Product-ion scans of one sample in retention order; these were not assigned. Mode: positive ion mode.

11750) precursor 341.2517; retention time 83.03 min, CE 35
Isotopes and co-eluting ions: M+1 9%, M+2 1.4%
323.276 | 100
247.301 | 5
120.997 | 4

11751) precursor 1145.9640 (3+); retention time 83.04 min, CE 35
1474.003 | 100
1378.885 | 34
1313.522 | 33
1297.342 | 50
1296.549 | 47
1222.540 | 48
1193.776 | 33
1134.597 | 33
1062.944 | 42
1005.799 | 46

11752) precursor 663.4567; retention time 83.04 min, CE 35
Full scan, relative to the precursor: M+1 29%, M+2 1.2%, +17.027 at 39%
607.349 | 100
551.404 | 44
495.336 | 4

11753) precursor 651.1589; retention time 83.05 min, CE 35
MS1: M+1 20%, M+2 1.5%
565.151 | 7
519.138 | 67
475.210 | 3
433.153 | 4
403.269 | 4
271.077 | 100

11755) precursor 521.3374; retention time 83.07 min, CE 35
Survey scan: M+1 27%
503.407 | 100
185.081 | 33

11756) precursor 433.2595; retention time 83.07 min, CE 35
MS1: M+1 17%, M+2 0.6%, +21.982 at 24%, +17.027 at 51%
415.294 | 32
271.220 | 15
269.169 | 36
251.128 | 100
233.172 | 16
215.110 | 22
159.129 | 3
146.987 | 9

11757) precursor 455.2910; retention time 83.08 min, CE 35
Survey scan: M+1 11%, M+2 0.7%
437.205 | 74
313.305 | 54
291.276 | 100

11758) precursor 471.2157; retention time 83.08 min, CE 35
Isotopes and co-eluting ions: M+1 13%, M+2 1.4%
453.380 | 21
452.480 | 12
447.746 | 6
429.967 | 81
359.093 | 5
316.853 | 5
307.254 | 100
260.016 | 4
217.975 | 4
177.097 | 4

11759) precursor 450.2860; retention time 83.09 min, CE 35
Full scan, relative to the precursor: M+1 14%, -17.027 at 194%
433.053 | 47
432.041 | 100
426.180 | 10
421.356 | 16
393.465 | 16
362.323 | 7
327.310 | 7
316.247 | 9
214.218 | 20

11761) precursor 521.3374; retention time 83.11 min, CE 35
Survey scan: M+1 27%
503.459 | 100
184.963 | 33

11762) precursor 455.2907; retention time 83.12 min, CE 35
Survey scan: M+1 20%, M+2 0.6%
437.293 | 90
393.255 | 5
313.380 | 80
291.190 | 100

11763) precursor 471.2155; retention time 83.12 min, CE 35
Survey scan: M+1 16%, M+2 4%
453.402 | 7
452.517 | 12
447.173 | 8
430.160 | 42
380.287 | 9
379.335 | 6
353.368 | 7
307.315 | 100
270.096 | 5
217.930 | 25

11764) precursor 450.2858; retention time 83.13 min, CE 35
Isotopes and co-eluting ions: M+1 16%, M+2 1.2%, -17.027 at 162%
433.150 | 100
432.519 | 35
395.078 | 36
385.749 | 68
364.814 | 32
331.361 | 39
311.316 | 69
281.246 | 46
268.747 | 39
182.224 | 46

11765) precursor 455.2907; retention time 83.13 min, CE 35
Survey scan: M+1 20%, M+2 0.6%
439.189 | 3
438.234 | 100
437.245 | 30
393.168 | 6
314.383 | 59
292.260 | 56
291.243 | 62

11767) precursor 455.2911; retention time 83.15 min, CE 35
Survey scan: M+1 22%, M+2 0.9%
437.273 | 100
393.207 | 5
313.300 | 82
291.303 | 64

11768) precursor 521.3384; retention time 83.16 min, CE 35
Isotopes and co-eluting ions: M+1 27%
503.408 | 100
184.981 | 30

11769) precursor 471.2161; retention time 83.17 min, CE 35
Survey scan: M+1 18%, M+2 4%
453.342 | 15
447.945 | 13
430.146 | 49
423.325 | 4
421.375 | 5
411.651 | 4
393.319 | 5
337.313 | 4
307.245 | 100
217.973 | 11

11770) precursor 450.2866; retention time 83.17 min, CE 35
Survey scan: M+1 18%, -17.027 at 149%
433.100 | 79
432.380 | 100
431.709 | 33
431.101 | 20
377.796 | 23
352.421 | 25
255.279 | 20

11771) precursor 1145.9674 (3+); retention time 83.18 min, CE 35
1473.556 | 94
1472.862 | 48
1455.902 | 27
1378.527 | 50
1297.013 | 50
1296.057 | 100
1222.396 | 39
1192.997 | 46
1005.086 | 53
968.984 | 34

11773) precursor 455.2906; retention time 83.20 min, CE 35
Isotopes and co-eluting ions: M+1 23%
438.203 | 100
437.202 | 87
393.320 | 9
314.363 | 63
313.268 | 87
292.254 | 43
291.204 | 100

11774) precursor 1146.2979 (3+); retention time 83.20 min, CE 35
1473.624 | 40
1472.877 | 71
1421.907 | 40
1378.129 | 66
1296.220 | 57
1295.546 | 67
1221.951 | 100
1062.734 | 26
1061.624 | 26
1004.946 | 58

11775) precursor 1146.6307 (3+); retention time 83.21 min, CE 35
1473.973 | 23
1473.199 | 100
1422.215 | 64
1378.237 | 34
1296.513 | 80
1222.046 | 51
1193.444 | 30
1061.997 | 62
1005.088 | 29
968.951 | 25

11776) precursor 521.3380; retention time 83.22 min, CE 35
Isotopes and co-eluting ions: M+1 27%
504.520 | 100
503.484 | 71
186.086 | 7
185.087 | 48

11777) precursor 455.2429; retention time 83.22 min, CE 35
437.182 | 100
393.291 | 6
313.332 | 81
291.237 | 35

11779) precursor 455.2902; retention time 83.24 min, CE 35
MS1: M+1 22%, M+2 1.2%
438.294 | 66
437.200 | 100
394.263 | 4
393.234 | 4
313.278 | 85
292.205 | 32
291.232 | 91
187.039 | 3

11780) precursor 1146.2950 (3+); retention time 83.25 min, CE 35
1472.910 | 100
1455.906 | 30
1427.172 | 30
1295.978 | 49
1222.093 | 94
1192.655 | 65
1062.864 | 32
1061.987 | 100
1048.804 | 61
1005.001 | 95

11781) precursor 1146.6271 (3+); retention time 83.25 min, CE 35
1474.125 | 24
1473.272 | 100
1378.337 | 45
1296.448 | 57
1222.170 | 49
1062.505 | 37
1061.820 | 24
1005.418 | 27
1004.718 | 24
969.216 | 23

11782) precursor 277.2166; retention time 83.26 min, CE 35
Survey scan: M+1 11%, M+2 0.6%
259.264 | 52
241.162 | 42
235.203 | 29
231.226 | 18
221.171 | 25
195.188 | 23
163.032 | 46
149.010 | 100
135.003 | 82
121.031 | 36

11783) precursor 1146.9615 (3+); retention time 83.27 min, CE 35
1474.331 | 41
1473.468 | 100
1378.692 | 41
1296.816 | 76
1222.958 | 37
1222.353 | 34
1193.509 | 39
1062.687 | 48
1005.632 | 49
969.508 | 48

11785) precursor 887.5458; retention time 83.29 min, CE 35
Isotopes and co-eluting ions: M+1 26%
865.690 | 45
851.297 | 40
842.464 | 42
832.085 | 85
824.539 | 55
807.274 | 55
587.786 | 55
567.947 | 86
562.976 | 100
355.043 | 50

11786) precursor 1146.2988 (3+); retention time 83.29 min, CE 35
1473.508 | 40
1472.664 | 64
1455.176 | 41
1296.485 | 31
1295.769 | 100
1192.938 | 23
1134.005 | 27
1061.892 | 35
1004.957 | 46
968.580 | 24

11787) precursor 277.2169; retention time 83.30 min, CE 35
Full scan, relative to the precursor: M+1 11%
259.277 | 56
241.251 | 42
235.182 | 29
221.220 | 23
195.158 | 24
163.107 | 50
149.087 | 100
135.040 | 87
120.946 | 38
107.021 | 20

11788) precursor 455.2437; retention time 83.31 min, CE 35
437.194 | 100
393.269 | 4
313.382 | 71
291.324 | 17

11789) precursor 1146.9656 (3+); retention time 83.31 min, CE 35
1473.942 | 95
1473.271 | 41
1422.705 | 58
1378.706 | 77
1296.576 | 100
1222.432 | 69
1062.893 | 49
1062.131 | 41
1005.607 | 32
969.770 | 36

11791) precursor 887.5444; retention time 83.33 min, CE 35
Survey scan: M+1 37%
869.857 | 23
781.452 | 20
775.937 | 20
742.000 | 23
713.361 | 30
677.517 | 32
563.534 | 18
463.555 | 28
455.241 | 100
451.666 | 19

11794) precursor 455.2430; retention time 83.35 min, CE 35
437.199 | 100
393.287 | 6
313.322 | 79
291.287 | 14

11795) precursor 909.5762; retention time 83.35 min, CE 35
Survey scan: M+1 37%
891.159 | 14
795.571 | 18
651.473 | 6
597.191 | 6
455.278 | 100
449.168 | 6
313.257 | 24
281.009 | 5

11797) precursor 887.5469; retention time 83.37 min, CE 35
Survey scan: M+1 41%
864.946 | 82
856.388 | 77
851.910 | 54
846.897 | 47
825.739 | 54
811.607 | 44
738.756 | 47
698.914 | 66
668.462 | 72
454.708 | 100

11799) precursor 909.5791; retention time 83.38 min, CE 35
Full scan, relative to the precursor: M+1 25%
891.259 | 23
851.701 | 7
804.094 | 10
692.940 | 12
651.134 | 9
585.223 | 9
455.211 | 100
443.527 | 6
352.413 | 6
313.354 | 12

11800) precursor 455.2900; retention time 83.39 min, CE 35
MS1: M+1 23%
439.198 | 100
438.345 | 54
437.217 | 9
394.275 | 3
315.385 | 54
314.315 | 36
313.383 | 21
292.284 | 23
291.287 | 17

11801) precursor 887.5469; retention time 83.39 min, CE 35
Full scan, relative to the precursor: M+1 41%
870.583 | 100
808.630 | 32
706.109 | 29
701.195 | 42
688.788 | 34
552.308 | 37
549.739 | 40
543.561 | 34
524.579 | 37
455.230 | 32

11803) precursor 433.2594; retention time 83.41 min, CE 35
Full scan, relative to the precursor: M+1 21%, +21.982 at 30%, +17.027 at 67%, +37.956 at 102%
415.257 | 17
271.140 | 11
269.181 | 25
251.216 | 100
233.180 | 29
215.182 | 23
168.884 | 4
155.014 | 3
147.008 | 6

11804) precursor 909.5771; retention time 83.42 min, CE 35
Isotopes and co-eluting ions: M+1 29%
892.093 | 7
890.929 | 12
890.179 | 14
841.268 | 8
820.575 | 7
695.592 | 9
663.624 | 8
455.292 | 100
437.099 | 10
313.291 | 16

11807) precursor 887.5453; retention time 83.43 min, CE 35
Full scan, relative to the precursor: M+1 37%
870.498 | 41
869.667 | 45
826.818 | 43
808.752 | 24
774.298 | 48
726.291 | 33
716.427 | 33
694.368 | 100
547.902 | 30
455.077 | 49

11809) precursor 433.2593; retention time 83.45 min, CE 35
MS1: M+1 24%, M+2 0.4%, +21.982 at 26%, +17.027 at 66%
415.325 | 23
397.393 | 3
271.194 | 10
269.005 | 41
251.243 | 100
233.135 | 26
215.214 | 28
164.991 | 5
146.995 | 9
137.074 | 3

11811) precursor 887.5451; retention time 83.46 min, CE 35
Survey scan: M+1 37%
842.405 | 31
835.816 | 31
819.758 | 100
800.871 | 27
789.458 | 30
733.307 | 45
726.586 | 51
635.336 | 29
573.100 | 25
393.279 | 31

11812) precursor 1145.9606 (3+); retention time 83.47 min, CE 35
1474.608 | 29
1473.722 | 100
1422.645 | 51
1379.063 | 31
1296.699 | 78
1222.718 | 69
1193.743 | 44
1062.767 | 64
1005.919 | 33
969.807 | 27

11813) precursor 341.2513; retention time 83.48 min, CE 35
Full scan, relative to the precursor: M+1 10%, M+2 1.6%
323.238 | 100
247.272 | 6
135.123 | 4
121.048 | 3

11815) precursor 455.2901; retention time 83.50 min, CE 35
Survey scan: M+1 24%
437.259 | 100
393.225 | 5
313.323 | 80
291.248 | 12

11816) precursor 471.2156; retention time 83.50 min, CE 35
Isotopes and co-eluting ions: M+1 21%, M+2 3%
453.410 | 17
447.462 | 5
443.744 | 4
442.999 | 5
430.177 | 22
424.433 | 4
389.427 | 4
324.699 | 3
307.243 | 100
217.909 | 13

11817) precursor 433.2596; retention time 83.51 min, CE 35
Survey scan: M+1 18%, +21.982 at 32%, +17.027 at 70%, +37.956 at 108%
414.891 | 16
271.153 | 19
269.082 | 37
251.167 | 100
233.183 | 27
215.190 | 25
147.073 | 5

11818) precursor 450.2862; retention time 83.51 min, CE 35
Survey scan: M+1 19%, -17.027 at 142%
433.255 | 100
376.148 | 99
359.313 | 59

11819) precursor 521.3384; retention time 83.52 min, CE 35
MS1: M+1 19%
503.402 | 100
184.969 | 32

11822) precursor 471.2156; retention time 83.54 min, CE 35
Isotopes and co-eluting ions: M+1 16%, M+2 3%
453.339 | 16
452.546 | 6
447.091 | 7
439.316 | 9
429.990 | 30
415.314 | 4
307.190 | 100
217.891 | 30
212.842 | 4
195.034 | 4

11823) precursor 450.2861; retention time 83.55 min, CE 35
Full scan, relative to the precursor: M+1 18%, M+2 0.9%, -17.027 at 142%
410.457 | 100
409.162 | 100
330.704 | 82
127.938 | 74

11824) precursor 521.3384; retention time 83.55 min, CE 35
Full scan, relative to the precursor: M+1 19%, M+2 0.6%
503.417 | 100
185.020 | 35

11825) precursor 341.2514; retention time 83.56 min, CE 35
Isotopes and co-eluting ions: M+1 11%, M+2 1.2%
323.348 | 100
247.274 | 5
135.075 | 4

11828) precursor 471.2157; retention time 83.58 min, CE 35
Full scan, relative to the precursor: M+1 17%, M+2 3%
453.372 | 28
447.773 | 12
430.134 | 76
427.312 | 5
421.032 | 11
329.271 | 8
307.290 | 100
285.909 | 9
246.818 | 5
218.035 | 15

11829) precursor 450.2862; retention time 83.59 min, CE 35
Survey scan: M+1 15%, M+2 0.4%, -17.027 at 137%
432.310 | 100
423.020 | 11
406.006 | 24
390.149 | 21
379.731 | 19
378.829 | 14
342.297 | 23

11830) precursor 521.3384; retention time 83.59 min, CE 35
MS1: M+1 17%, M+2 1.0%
503.524 | 100
185.033 | 36

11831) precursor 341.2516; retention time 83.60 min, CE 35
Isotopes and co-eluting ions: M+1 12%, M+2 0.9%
323.251 | 100
247.278 | 6
135.066 | 4
121.037 | 3

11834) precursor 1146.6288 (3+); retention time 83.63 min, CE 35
1473.899 | 54
1473.160 | 75
1422.481 | 69
1313.453 | 39
1296.494 | 84
1222.979 | 60
1222.149 | 91
1062.882 | 41
1062.103 | 100
1005.342 | 54

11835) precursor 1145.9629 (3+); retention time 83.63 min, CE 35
1497.793 | 44
1473.369 | 56
1472.448 | 53
1455.016 | 42
1378.202 | 46
1308.822 | 56
1307.011 | 60
1221.424 | 100
1192.347 | 61
661.932 | 43

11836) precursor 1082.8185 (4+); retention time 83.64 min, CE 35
1383.125 | 16
1377.553 | 17
1333.669 | 25
1304.659 | 73
1247.751 | 83
1246.943 | 76
1237.731 | 19
917.178 | 100
851.199 | 16
415.326 | 17

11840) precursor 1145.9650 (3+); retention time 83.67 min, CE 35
1473.944 | 38
1473.173 | 100
1422.553 | 50
1378.282 | 57
1296.131 | 94
1222.261 | 94
1193.793 | 42
1062.541 | 48
1061.860 | 51
969.065 | 43

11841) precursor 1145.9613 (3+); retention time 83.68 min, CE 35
1472.836 | 59
1455.486 | 67
1377.883 | 58
1296.479 | 33
1295.726 | 74
1222.214 | 83
1192.744 | 33
1134.174 | 49
1005.264 | 38
1004.494 | 100

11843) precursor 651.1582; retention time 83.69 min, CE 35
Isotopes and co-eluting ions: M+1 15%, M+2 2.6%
565.267 | 5
519.217 | 65
509.448 | 5
433.185 | 4
271.090 | 100

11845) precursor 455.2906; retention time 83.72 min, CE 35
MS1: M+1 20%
438.272 | 100
437.219 | 44
410.255 | 4
394.198 | 4
312.779 | 3
292.358 | 12
291.255 | 6

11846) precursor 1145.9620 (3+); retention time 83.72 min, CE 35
1474.011 | 42
1473.213 | 100
1422.198 | 66
1378.548 | 51
1296.873 | 72
1296.125 | 97
1222.264 | 79
1062.445 | 84
1061.707 | 43
1005.121 | 42

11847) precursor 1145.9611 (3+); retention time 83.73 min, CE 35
1473.885 | 39
1473.004 | 100
1377.998 | 68
1221.552 | 74
1133.962 | 50
1005.795 | 49
1004.831 | 60
992.372 | 36
933.644 | 33
809.604 | 32

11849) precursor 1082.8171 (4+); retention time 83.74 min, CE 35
1703.335 | 11
1304.611 | 75
1271.057 | 28
1248.366 | 25
1247.305 | 100
1246.693 | 22
917.588 | 67
916.904 | 38
916.011 | 20
851.341 | 13

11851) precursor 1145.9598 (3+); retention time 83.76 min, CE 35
1570.733 | 22
1472.861 | 100
1455.797 | 27
1296.297 | 30
1295.306 | 28
1222.006 | 55
1062.593 | 20
1004.897 | 48
993.272 | 27
875.717 | 21

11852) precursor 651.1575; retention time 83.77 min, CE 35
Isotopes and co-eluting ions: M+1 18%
632.542 | 3
565.233 | 7
519.262 | 71
509.381 | 7
475.163 | 3
433.253 | 6
403.219 | 3
271.149 | 100

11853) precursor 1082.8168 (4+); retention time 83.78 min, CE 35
1305.528 | 14
1304.742 | 78
1303.957 | 13
1271.135 | 28
1248.298 | 24
1247.651 | 31
1246.984 | 89
918.335 | 17
917.141 | 100
851.714 | 36

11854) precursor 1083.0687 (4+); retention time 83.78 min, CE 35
1334.339 | 11
1304.926 | 100
1271.682 | 19
1271.059 | 13
1247.948 | 50
1247.179 | 54
917.584 | 50
916.885 | 30
852.085 | 13
415.445 | 11

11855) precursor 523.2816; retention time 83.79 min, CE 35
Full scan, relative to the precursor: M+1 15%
505.283 | 18
504.485 | 13
337.372 | 100
185.009 | 4

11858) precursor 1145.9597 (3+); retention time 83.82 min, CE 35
1474.056 | 82
1379.256 | 40
1297.454 | 33
1296.735 | 58
1296.047 | 38
1222.492 | 56
1062.889 | 58
1062.152 | 65
1005.576 | 100
969.539 | 54

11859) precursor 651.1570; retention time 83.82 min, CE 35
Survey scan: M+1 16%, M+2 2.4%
632.949 | 4
565.284 | 7
519.163 | 64
509.542 | 6
433.214 | 4
271.099 | 100

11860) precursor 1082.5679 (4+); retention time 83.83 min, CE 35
1304.789 | 24
1304.005 | 36
1270.984 | 19
1247.750 | 16
1246.850 | 61
1224.562 | 13
917.214 | 100
915.781 | 27
851.827 | 29
415.421 | 18

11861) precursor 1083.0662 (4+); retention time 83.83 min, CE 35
1304.786 | 74
1271.360 | 30
1248.325 | 16
1247.651 | 96
1247.047 | 33
917.954 | 32
917.140 | 100
852.694 | 15
415.335 | 22
414.653 | 15

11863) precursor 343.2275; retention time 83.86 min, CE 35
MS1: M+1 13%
325.228 | 100
324.343 | 47
287.298 | 10
261.230 | 10
259.220 | 13
245.114 | 94
243.221 | 13
227.117 | 14
177.005 | 45
149.114 | 20

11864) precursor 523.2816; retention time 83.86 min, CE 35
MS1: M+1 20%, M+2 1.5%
505.387 | 13
504.505 | 7
337.310 | 100

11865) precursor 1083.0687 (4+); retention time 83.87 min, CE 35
1334.189 | 23
1305.002 | 99
1271.475 | 25
1248.577 | 30
1247.824 | 62
1247.103 | 47
918.070 | 18
917.258 | 100
852.551 | 26
415.231 | 23

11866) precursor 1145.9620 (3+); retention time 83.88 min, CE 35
1474.480 | 74
1473.835 | 82
1472.916 | 32
1296.498 | 100
1223.091 | 42
1222.339 | 59
1062.750 | 99
1005.548 | 70
969.218 | 52
827.417 | 44

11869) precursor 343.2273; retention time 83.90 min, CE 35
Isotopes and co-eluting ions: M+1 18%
325.255 | 79
324.271 | 37
287.106 | 13
259.108 | 13
245.067 | 100
243.189 | 14
227.153 | 15
191.136 | 11
177.043 | 48
149.105 | 15

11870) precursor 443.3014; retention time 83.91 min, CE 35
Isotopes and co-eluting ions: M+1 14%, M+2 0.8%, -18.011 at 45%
434.226 | 7
427.345 | 6
425.258 | 100
407.348 | 36
397.424 | 16
285.282 | 6
279.256 | 15
261.238 | 28
190.863 | 6
137.041 | 6

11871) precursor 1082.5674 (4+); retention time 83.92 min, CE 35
1377.454 | 20
1333.576 | 35
1304.360 | 40
1271.000 | 80
1247.716 | 30
1247.047 | 100
917.420 | 33
916.637 | 38
908.407 | 36
851.394 | 24

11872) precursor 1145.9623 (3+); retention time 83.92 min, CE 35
1474.700 | 34
1473.821 | 100
1422.725 | 39
1378.490 | 43
1296.658 | 83
1222.808 | 51
1062.741 | 76
1005.459 | 35
969.718 | 45
968.971 | 32

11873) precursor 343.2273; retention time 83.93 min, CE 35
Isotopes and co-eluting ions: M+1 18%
326.277 | 47
325.299 | 84
246.089 | 50
245.107 | 100
243.252 | 12
227.113 | 16
178.067 | 14
177.098 | 66
163.121 | 16
149.013 | 21

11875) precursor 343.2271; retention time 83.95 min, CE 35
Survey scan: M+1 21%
325.352 | 55
324.368 | 27
287.256 | 10
261.188 | 13
259.107 | 13
245.049 | 100
243.061 | 11
227.217 | 11
177.029 | 46
149.081 | 16

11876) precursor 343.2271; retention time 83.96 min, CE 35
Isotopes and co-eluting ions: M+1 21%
326.233 | 50
325.257 | 65
246.210 | 40
245.041 | 100
243.218 | 14
227.161 | 16
191.162 | 13
178.005 | 16
177.128 | 65
149.141 | 22

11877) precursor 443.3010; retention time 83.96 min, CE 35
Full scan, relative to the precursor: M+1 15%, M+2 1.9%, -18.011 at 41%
425.353 | 100
407.466 | 41
405.885 | 7
397.455 | 10
379.192 | 8
307.221 | 12
303.318 | 5
279.291 | 11
239.057 | 6
215.188 | 8

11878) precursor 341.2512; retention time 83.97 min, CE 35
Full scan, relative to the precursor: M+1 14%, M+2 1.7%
323.224 | 100
247.305 | 7
243.198 | 6
217.136 | 3
172.965 | 3
149.034 | 3
135.074 | 5
120.999 | 5

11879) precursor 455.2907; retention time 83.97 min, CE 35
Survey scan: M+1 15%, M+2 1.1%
450.737 | 4
437.285 | 100
410.423 | 3
409.251 | 5
391.237 | 4
291.337 | 13
255.133 | 3
219.948 | 5
199.216 | 6

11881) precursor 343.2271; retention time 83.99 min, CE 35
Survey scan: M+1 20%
326.235 | 40
325.274 | 58
259.143 | 12
246.116 | 59
245.023 | 100
227.188 | 17
178.082 | 20
177.001 | 63
163.012 | 15
149.031 | 22

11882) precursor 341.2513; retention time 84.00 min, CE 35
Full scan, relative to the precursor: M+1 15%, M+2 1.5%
323.237 | 100
247.238 | 6
243.170 | 9
231.050 | 3
217.134 | 4
149.076 | 4
135.080 | 4
120.967 | 3

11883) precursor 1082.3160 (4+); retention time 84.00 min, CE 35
1304.301 | 100
1254.651 | 38
1248.051 | 17
1247.180 | 75
1246.494 | 52
917.657 | 45
916.910 | 75
903.321 | 12
852.609 | 11
851.478 | 34

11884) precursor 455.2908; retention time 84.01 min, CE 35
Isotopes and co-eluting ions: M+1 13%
437.292 | 100
419.250 | 4
412.932 | 3
409.009 | 5
367.336 | 6
349.020 | 7
291.273 | 24
287.268 | 4

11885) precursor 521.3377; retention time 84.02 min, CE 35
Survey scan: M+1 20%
503.443 | 100
185.017 | 31

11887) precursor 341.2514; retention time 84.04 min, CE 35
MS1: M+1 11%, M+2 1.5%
323.269 | 100
247.220 | 6
243.112 | 8
217.182 | 3
149.044 | 5
135.115 | 4
121.016 | 4

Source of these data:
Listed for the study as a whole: Petroselinum crispum, blank sample
Acquired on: LTQ-FT (Thermo Fisher Scientific)
Run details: treatment: cultivation shelf grown, 15N labeled; cultivar: Paramount; tissue: shoot; organism: Petroselinum crispum
Title: LC-MS analysis of parsley
Accession: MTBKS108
